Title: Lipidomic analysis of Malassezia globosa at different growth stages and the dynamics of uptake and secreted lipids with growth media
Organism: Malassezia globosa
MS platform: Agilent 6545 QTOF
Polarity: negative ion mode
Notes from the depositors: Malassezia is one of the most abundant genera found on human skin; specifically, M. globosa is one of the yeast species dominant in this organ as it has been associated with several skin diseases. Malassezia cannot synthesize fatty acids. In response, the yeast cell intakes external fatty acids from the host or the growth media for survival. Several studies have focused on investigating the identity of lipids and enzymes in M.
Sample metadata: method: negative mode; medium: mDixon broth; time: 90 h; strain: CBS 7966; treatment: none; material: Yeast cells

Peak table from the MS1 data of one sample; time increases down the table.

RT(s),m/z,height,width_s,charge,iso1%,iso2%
8,222.023,9.1e2,2,-,-,-
9,134.877,9.8e2,3,-,-,-
15,222.024,8.3e2,7,-,-,-
19,161.004,1.1e3,2,-,-,-
19,219.030,8.5e2,9,-,-,-
24,182.988,9.4e2,9,-,-,-
25,1057.865,8.7e2,5,-,-,-
27,166.908,1.0e3,5,-,-,-
28,134.008,1.1e3,1,-,-,-
31,160.009,8.9e2,3,-,-,-
32,176.020,9.8e2,3,-,-,-
33,107.025,1.6e3,4,-,-,-
34,106.041,1.1e3,5,-,-,-
35,205.013,1.5e3,7,-,-,-
35,132.879,8.6e2,9,-,-,-
37,157.015,1.1e3,3,-,-,-
40,119.025,1.8e3,2,-,-,-
40,218.930,8.6e2,6,-,-,-
40,102.957,1.4e3,2,-,-,-
40,132.923,1.2e3,6,-,-,-
40,216.935,1.0e3,5,-,-,-
41,158.976,1.2e3,5,-,-,-
41,768.879,1.1e3,5,1,51,62
41,754.862,8.5e2,3,1,63,51
41,710.911,1.0e3,4,-,-,-
41,648.946,9.4e2,4,-,-,-
42,152.072,1.4e3,6,-,-,-
42,848.891,9.0e2,3,-,-,-
42,952.901,8.4e2,3,1,78,67
42,311.169,1.8e3,6,-,-,-
42,708.913,1.8e3,3,-,-,-
42,957.968,1.6e3,8,1,20,-
42,694.897,1.6e3,3,1,34,-
42,157.872,1.2e3,6,-,-,-
42,121.041,8.8e2,6,-,-,-
42,122.036,8.6e2,4,-,-,-
43,155.874,1.3e3,9,-,-,-
43,180.973,8.6e2,3,-,-,-
43,109.041,1.6e3,6,-,-,-
43,293.177,1.2e3,1,-,-,-
44,105.017,1.4e3,2,-,-,-
44,115.921,1.3e3,3,-,-,-
44,215.005,1.6e3,5,-,-,-
44,157.016,1.0e3,4,-,-,-
44,207.011,9.4e2,4,-,-,-
45,161.004,1.3e3,2,-,-,-
45,178.018,1.0e3,2,-,-,-
45,223.020,8.6e2,2,-,-,-
45,134.009,1.4e3,1,-,-,-
45,179.014,1.2e3,4,-,-,-
45,221.024,9.2e2,2,-,-,-
45,114.937,1.1e3,2,-,-,-
46,135.005,1.8e3,2,-,-,-
46,153.016,1.0e3,2,-,-,-
47,682.913,1.6e3,3,-,-,-
47,131.071,1.5e3,2,-,-,-
47,182.979,1.3e3,2,-,-,-
47,648.944,8.4e2,3,-,-,-
47,290.987,8.3e2,1,-,-,-
47,709.914,1.0e3,3,-,-,-
47,754.863,1.0e3,2,-,-,-
47,848.888,1.0e3,4,-,-,-
47,742.880,8.9e2,5,-,-,-
48,289.987,1.1e3,2,-,-,-
48,708.913,1.6e3,4,-,-,-
48,187.098,1.2e3,4,-,-,-
48,376.995,1.0e3,4,-,-,-
48,662.962,9.5e2,3,1,38,-
48,132.021,9.4e2,5,-,-,-
48,274.972,1.1e3,5,-,-,-
48,768.879,1.1e3,5,-,-,-
48,343.141,1.1e3,3,-,-,-
49,173.082,9.1e2,3,-,-,-
49,408.921,8.5e2,5,-,-,-
49,255.234,9.6e2,2,-,-,-
49,348.999,1.2e3,5,-,-,-
49,257.035,9.6e2,2,-,-,-
49,952.900,9.0e2,5,1,96,55
50,171.831,1.7e3,6,-,-,-
50,722.927,1.1e3,4,1,57,36
50,384.001,9.9e2,2,-,-,-
51,221.800,1.5e3,4,-,-,-
51,434.999,9.5e2,3,-,-,-
51,696.929,1.2e3,5,1,52,-
52,394.997,1.3e3,3,-,-,-
52,203.129,8.5e2,2,-,-,-
53,130.996,8.9e2,12,-,-,-
54,109.041,1.5e3,18,-,-,-
54,202.019,1.5e3,5,-,-,-
54,242.177,1.4e3,3,-,-,-
54,134.877,1.2e3,7,-,-,-
55,204.017,1.8e3,4,-,-,-
55,182.921,1.0e3,8,-,-,-
55,130.041,8.3e2,6,-,-,-
56,173.119,9.8e2,3,-,-,-
56,220.027,9.4e2,9,-,-,-
57,113.003,8.5e2,4,-,-,-
59,983.993,9.3e2,12,-,-,-
59,205.014,1.8e3,7,-,-,-
60,174.828,1.3e3,2,-,-,-
60,221.024,1.0e3,7,-,-,-
60,134.877,8.5e2,5,-,-,-
61,155.874,1.3e3,13,-,-,-
61,135.005,1.3e3,4,-,-,-
61,153.016,9.4e2,3,-,-,-
61,225.795,1.3e3,4,-,-,-
61,452.303,8.8e2,2,-,-,-
63,176.020,1.2e3,5,-,-,-
63,187.135,9.6e2,2,-,-,-
64,264.966,9.3e2,3,-,-,-
65,132.879,1.3e3,7,-,-,-
65,225.796,1.2e3,11,-,-,-
65,180.923,1.1e3,3,-,-,-
65,232.763,8.7e2,2,-,-,-
66,1055.867,1.7e3,11,-,-,-
66,121.041,8.9e2,5,-,-,-
66,1053.869,1.3e3,11,1,34,-
67,114.936,1.0e3,7,-,-,-
68,127.897,8.8e2,13,-,-,-
69,119.025,1.2e3,4,-,-,-
70,178.016,8.5e2,1,-,-,-
74,391.286,1.1e3,3,-,-,-
74,437.290,9.1e2,3,-,-,-
75,177.017,1.0e3,6,-,-,-
75,221.155,8.4e2,4,-,-,-
76,109.041,1.3e3,9,-,-,-
76,134.009,8.8e2,3,-,-,-
79,116.026,1.3e3,3,-,-,-
80,132.880,8.8e2,26,-,-,-
81,121.041,9.3e2,8,-,-,-
82,220.027,1.2e3,2,-,-,-
82,119.025,1.0e3,8,-,-,-
82,135.005,9.4e2,8,-,-,-
82,435.276,8.3e2,3,-,-,-
83,138.860,9.4e2,4,-,-,-
84,437.293,8.7e2,2,-,-,-
84,157.872,1.3e3,5,-,-,-
84,346.871,9.1e2,2,-,-,-
84,112.006,1.1e3,3,-,-,-
85,146.965,1.3e3,7,-,-,-
86,203.016,1.8e3,5,-,-,-
86,107.025,1.4e3,4,-,-,-
86,130.997,1.1e3,2,-,-,-
86,157.016,9.5e2,12,-,-,-
89,805.986,9.8e2,3,-,-,-
90,160.008,9.9e2,7,-,-,-
92,333.208,9.4e2,3,-,-,-
92,146.962,8.8e2,3,-,-,-
92,265.149,1.8e3,3,-,-,-
94,182.921,9.9e2,6,-,-,-
96,219.030,1.1e3,2,-,-,-
96,220.027,1.2e3,14,-,-,-
97,134.877,1.1e3,14,-,-,-
97,249.020,9.0e2,1,-,-,-
101,155.874,1.3e3,15,-,-,-
101,175.021,1.1e3,4,-,-,-
101,109.041,1.6e3,9,-,-,-
101,221.024,1.2e3,7,-,-,-
102,219.031,1.1e3,3,-,-,-
102,264.967,9.3e2,6,-,-,-
104,138.860,8.7e2,5,-,-,-
105,105.017,8.4e2,4,-,-,-
106,389.271,1.7e3,3,-,-,-
106,1055.866,1.6e3,11,1,25,-
106,157.872,9.8e2,11,-,-,-
106,284.268,9.0e2,10,-,-,-
107,130.996,8.4e2,4,-,-,-
107,255.234,1.0e3,7,-,-,-
108,119.025,1.5e3,7,-,-,-
110,163.908,9.7e2,4,-,-,-
112,121.041,9.0e2,4,-,-,-
112,105.017,9.9e2,4,-,-,-
114,114.936,1.1e3,3,-,-,-
115,1055.867,1.3e3,6,-,-,-
116,121.041,8.3e2,3,-,-,-
116,160.008,9.7e2,9,-,-,-
117,132.880,8.7e2,7,-,-,-
117,223.798,1.7e3,6,-,-,-
117,130.997,8.5e2,6,-,-,-
118,180.924,9.9e2,3,-,-,-
119,805.986,9.8e2,7,-,-,-
120,115.021,8.3e2,2,-,-,-
121,109.041,1.8e3,3,-,-,-
121,115.921,8.4e2,7,-,-,-
121,182.988,1.2e3,4,-,-,-
121,482.301,8.8e2,3,-,-,-
121,809.578,1.5e3,3,-,-,-
121,293.179,1.4e3,3,-,-,-
121,478.304,1.2e3,4,-,-,-
121,139.007,1.1e3,4,-,-,-
121,507.296,1.0e3,2,-,-,-
121,542.296,9.9e2,4,-,-,-
121,551.287,9.6e2,3,-,-,-
121,297.154,8.6e2,2,-,-,-
122,463.288,1.8e3,4,1,34,-
122,454.282,1.7e3,2,1,36,-
122,480.303,1.4e3,2,-,-,-
122,449.246,1.4e3,4,1,33,30
122,810.579,1.4e3,2,1,49,-
122,505.279,1.2e3,4,-,-,-
